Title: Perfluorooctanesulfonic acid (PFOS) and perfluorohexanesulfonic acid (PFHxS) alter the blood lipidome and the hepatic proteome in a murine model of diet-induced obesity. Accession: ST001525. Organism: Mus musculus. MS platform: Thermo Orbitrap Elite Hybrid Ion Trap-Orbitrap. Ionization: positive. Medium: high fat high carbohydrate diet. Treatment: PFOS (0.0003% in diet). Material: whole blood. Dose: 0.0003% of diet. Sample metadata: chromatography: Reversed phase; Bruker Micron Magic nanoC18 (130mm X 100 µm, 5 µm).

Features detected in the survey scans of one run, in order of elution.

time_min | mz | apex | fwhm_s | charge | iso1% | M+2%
3.19 | 821.207 | 1.1e3 | 31 | - | - | -
3.19 | 1235.361 | 1.0e3 | 13 | - | - | -
3.19 | 1021.239 | 1.0e3 | 15 | - | - | -
3.19 | 1023.237 | 9.8e2 | 10 | - | - | -
3.23 | 1132.316 | 2.9e3 | 21 | 1 | 60 | -
3.23 | 1228.299 | 2.0e3 | 25 | - | - | -
3.23 | 1371.381 | 1.6e3 | 16 | 1 | 60 | -
3.23 | 1299.318 | 1.4e3 | 25 | 1 | 109 | 105
3.23 | 521.119 | 1.3e3 | 27 | - | - | -
3.23 | 575.622 | 7.9e2 | 10 | 2 | 110 | -
3.23 | 878.282 | 7.8e2 | 14 | 1 | 79 | -
3.26 | 1220.344 | 1.0e4 | 28 | 1 | 94 | 93
3.26 | 864.266 | 9.7e3 | 40 | - | - | -
3.26 | 1128.314 | 9.6e3 | 23 | 1 | 98 | 90
3.26 | 998.288 | 8.4e3 | 35 | 1 | 88 | -
3.26 | 1146.325 | 7.3e3 | 40 | 1 | 107 | 108
3.26 | 925.269 | 5.1e3 | 40 | 1 | 78 | -
3.26 | 1294.363 | 4.7e3 | 25 | 1 | 118 | -
3.26 | 1001.286 | 4.6e3 | 28 | - | - | -
3.26 | 906.259 | 3.9e3 | 21 | 1 | 76 | -
3.26 | 1054.296 | 3.5e3 | 21 | 1 | 89 | 85
3.26 | 867.264 | 3.1e3 | 28 | - | - | -
3.26 | 548.617 | 2.3e3 | 37 | 2 | 47 | -
3.26 | 725.163 | 2.0e3 | 31 | 1 | 71 | -
3.26 | 1369.382 | 1.7e3 | 21 | - | - | -
3.26 | 911.215 | 1.2e3 | 25 | - | - | -
3.26 | 1056.274 | 8.7e2 | 16 | - | - | -
3.26 | 984.256 | 8.7e2 | 16 | - | - | -
3.26 | 1003.285 | 8.3e2 | 21 | - | - | -
3.30 | 799.182 | 1.2e4 | 29 | 1 | 66 | -
3.30 | 1111.288 | 1.2e4 | 20 | - | - | -
3.30 | 741.195 | 8.4e3 | 34 | 1 | 52 | -
3.30 | 1186.307 | 7.6e3 | 29 | 1 | 96 | 60
3.30 | 1185.307 | 6.0e3 | 29 | - | - | -
3.30 | 963.251 | 5.7e3 | 29 | 1 | 96 | 81
3.30 | 889.232 | 5.5e3 | 31 | 1 | 77 | 57
3.30 | 1260.327 | 5.4e3 | 25 | 1 | 100 | 57
3.30 | 802.180 | 3.2e3 | 29 | 1 | 51 | -
3.30 | 744.191 | 1.8e3 | 31 | 1 | 43 | -
3.30 | 1190.303 | 1.6e3 | 23 | - | - | -
3.30 | 449.097 | 8.3e2 | 16 | - | - | -
3.34 | 431.068 | 3.2e3 | 19 | 1 | 18 | -
3.34 | 461.026 | 2.5e3 | 6 | - | - | -
3.36 | 467.043 | 6.1e3 | 8 | - | - | -
3.36 | 391.284 | 1.1e3 | 51 | - | - | -
3.44 | 474.973 | 7.0e2 | 10 | - | - | -
3.50 | 400.968 | 2.1e3 | 8 | - | - | -
3.52 | 615.139 | 2.3e3 | 11 | 1 | 43 | -
3.52 | 452.871 | 1.8e3 | 14 | - | - | -
3.52 | 454.867 | 1.4e3 | 11 | - | - | -
3.52 | 601.087 | 1.1e3 | 7 | - | - | -
3.52 | 450.873 | 1.0e3 | 10 | - | - | -
3.52 | 624.236 | 7.4e2 | 10 | - | - | -
3.52 | 555.173 | 7.0e2 | 11 | - | - | -
3.57 | 596.132 | 7.4e2 | 15 | - | - | -
3.62 | 398.802 | 4.8e3 | 7 | - | - | -
3.62 | 404.819 | 4.6e3 | 7 | - | - | -
3.62 | 460.815 | 2.6e3 | 6 | - | - | -
3.62 | 731.713 | 2.1e3 | 6 | - | - | -
3.62 | 482.781 | 1.3e3 | 6 | - | - | -
3.62 | 700.697 | 1.3e3 | 6 | - | - | -
3.62 | 498.765 | 1.2e3 | 9 | - | - | -
3.62 | 406.924 | 1.1e3 | 7 | - | - | -
3.62 | 387.837 | 1.1e3 | 6 | - | - | -
3.62 | 619.776 | 1.1e3 | 6 | - | - | -
3.62 | 613.759 | 1.1e3 | 6 | - | - | -
3.62 | 846.707 | 1.0e3 | 6 | - | - | -
3.62 | 386.829 | 1.0e3 | 7 | - | - | -
3.62 | 962.762 | 9.3e2 | 7 | - | - | -
3.62 | 582.103 | 9.3e2 | 53 | - | - | -
3.62 | 442.804 | 7.7e2 | 6 | - | - | -
3.62 | 967.718 | 7.6e2 | 6 | - | - | -
3.62 | 957.806 | 6.9e2 | 14 | - | - | -
3.65 | 491.814 | 6.5e3 | 6 | - | - | -
3.65 | 496.770 | 6.4e3 | 7 | - | - | -
3.65 | 502.787 | 6.2e3 | 7 | - | - | -
3.65 | 377.882 | 5.6e3 | 6 | - | - | -
3.65 | 497.831 | 4.9e3 | 6 | - | - | -
3.65 | 612.825 | 4.5e3 | 6 | - | - | -
3.65 | 371.865 | 4.2e3 | 7 | - | - | -
3.65 | 492.876 | 4.1e3 | 6 | - | - | -
3.65 | 611.763 | 3.8e3 | 7 | - | - | -
3.65 | 617.780 | 3.7e3 | 7 | - | - | -
3.65 | 460.799 | 3.6e3 | 6 | - | - | -
3.65 | 372.926 | 3.5e3 | 7 | - | - | -
3.65 | 727.819 | 3.4e3 | 6 | - | - | -
3.65 | 606.808 | 3.3e3 | 7 | - | - | -
3.65 | 524.768 | 3.3e3 | 7 | - | - | -
3.65 | 486.859 | 3.2e3 | 9 | - | - | -
3.65 | 455.843 | 3.0e3 | 6 | - | - | -
3.65 | 360.855 | 2.9e3 | 6 | - | - | -
3.65 | 607.870 | 2.8e3 | 6 | - | - | -
3.65 | 732.774 | 2.6e3 | 6 | - | - | -
3.65 | 392.793 | 2.6e3 | 7 | - | - | -
3.65 | 518.751 | 2.5e3 | 7 | - | - | -
3.65 | 616.719 | 2.4e3 | 6 | - | - | -
3.65 | 726.757 | 2.4e3 | 6 | - | - | -
3.65 | 622.736 | 2.4e3 | 7 | - | - | -
3.65 | 487.920 | 2.4e3 | 6 | - | - | -
3.65 | 384.833 | 2.3e3 | 7 | - | - | -
